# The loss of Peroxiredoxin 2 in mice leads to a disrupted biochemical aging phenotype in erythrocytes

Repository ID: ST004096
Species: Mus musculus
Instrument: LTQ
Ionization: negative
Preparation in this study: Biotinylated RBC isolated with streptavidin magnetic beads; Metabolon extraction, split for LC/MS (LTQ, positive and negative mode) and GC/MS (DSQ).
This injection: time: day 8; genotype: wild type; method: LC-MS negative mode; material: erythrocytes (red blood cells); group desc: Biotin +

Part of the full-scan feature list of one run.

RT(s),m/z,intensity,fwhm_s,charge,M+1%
176,232.1,1.3e3,5,-,-
176,287.0,1.1e3,3,-,-
176,178.1,9.4e3,2,-,-
176,365.4,2.0e3,2,-,-
176,204.1,1.8e3,2,-,-
176,241.2,4.3e3,2,-,-
176,413.2,3.6e3,3,-,-
176,559.4,3.0e3,2,1,47
176,240.2,1.1e3,4,-,-
176,315.0,1.0e3,4,-,-
177,194.3,1.6e3,4,-,-
177,342.0,1.0e3,2,-,-
177,142.3,1.5e3,6,-,-
177,373.1,1.0e3,4,-,-
178,365.8,1.9e3,9,1,36
178,193.1,1.5e3,10,-,-
179,298.7,1.1e3,4,-,-
179,266.7,1.2e3,3,-,-
180,189.2,3.2e3,3,-,-
180,222.3,1.2e3,2,-,-
180,293.1,1.0e3,5,-,-
180,264.1,1.3e3,6,-,-
181,418.5,1.3e3,6,1,35
181,330.5,1.8e3,9,-,-
181,286.6,1.5e3,7,-,-
181,370.4,1.1e3,5,-,-
181,300.3,9.6e2,6,-,-
182,350.5,1.4e3,7,-,-
182,274.4,1.0e3,7,-,-
182,242.6,2.0e3,5,-,-
182,206.2,1.1e3,6,-,-
182,228.9,8.2e3,11,-,-
182,268.2,2.2e3,2,-,-
182,313.4,9.7e2,5,-,-
183,250.2,1.4e3,8,-,-
183,237.0,1.0e3,5,-,-
183,120.5,3.8e3,10,-,-
183,603.4,2.7e3,2,-,-
184,356.7,1.7e3,4,1,35
184,605.2,1.1e3,4,-,-
184,265.1,1.1e3,4,-,-
184,388.7,1.0e3,2,-,-
184,250.8,3.8e3,9,-,-
184,312.6,2.1e3,8,-,-
184,372.4,9.8e2,6,-,-
185,505.7,1.3e3,4,-,-
185,440.5,1.2e3,8,-,-
185,156.5,2.2e3,5,-,-
185,328.6,1.6e3,4,-,-
185,435.7,9.5e2,3,-,-
186,228.1,8.2e3,2,-,-
186,462.2,5.1e3,2,-,-
186,334.6,2.5e3,11,-,-
186,484.0,1.2e3,2,-,-
186,310.0,1.1e3,2,-,-
186,450.8,1.1e3,5,-,-
186,553.2,1.0e3,2,-,-
186,444.2,9.8e2,5,-,-
187,217.0,1.8e3,3,-,-
187,385.2,1.3e3,2,-,-
187,592.3,2.0e3,2,-,-
187,439.3,1.1e3,2,-,-
187,325.8,6.0e3,3,-,-
187,311.2,3.7e3,3,-,-
187,428.9,1.3e3,3,-,-
187,377.1,1.0e3,5,-,-
188,486.0,1.1e4,1,-,-
188,304.9,8.9e3,2,-,-
188,508.9,8.4e3,2,1,24
188,287.8,6.1e3,3,-,-
188,289.8,5.6e3,3,1,23
188,327.9,5.4e3,4,-,-
188,507.0,4.8e3,3,1,17
188,279.9,3.2e3,2,-,-
188,287.0,2.9e3,5,-,-
188,289.0,2.4e3,2,-,-
188,278.0,2.2e3,3,-,-
188,279.2,1.7e3,7,-,-
188,775.8,1.6e3,4,1,42
188,300.3,1.2e3,2,-,-
188,301.2,1.1e3,3,-,-
188,423.3,1.0e3,2,-,-
188,511.0,3.5e3,2,1,38
188,773.9,2.6e3,2,1,23
188,302.3,2.3e3,2,-,-
188,259.1,1.5e3,5,-,-
189,647.4,3.2e3,2,1,30
189,327.1,1.6e3,5,-,-
189,120.4,3.4e3,6,-,-
189,411.6,2.0e3,2,1,36
189,328.9,1.8e3,5,-,-
189,409.6,1.8e3,2,-,-
190,250.2,1.6e3,2,-,-
190,238.3,9.6e2,5,-,-
190,385.1,2.0e3,2,1,38
190,312.3,1.5e3,2,-,-
190,192.1,1.3e3,5,-,-
191,356.9,1.2e3,2,-,-
191,268.2,1.0e3,7,-,-
191,252.2,9.9e2,8,-,-
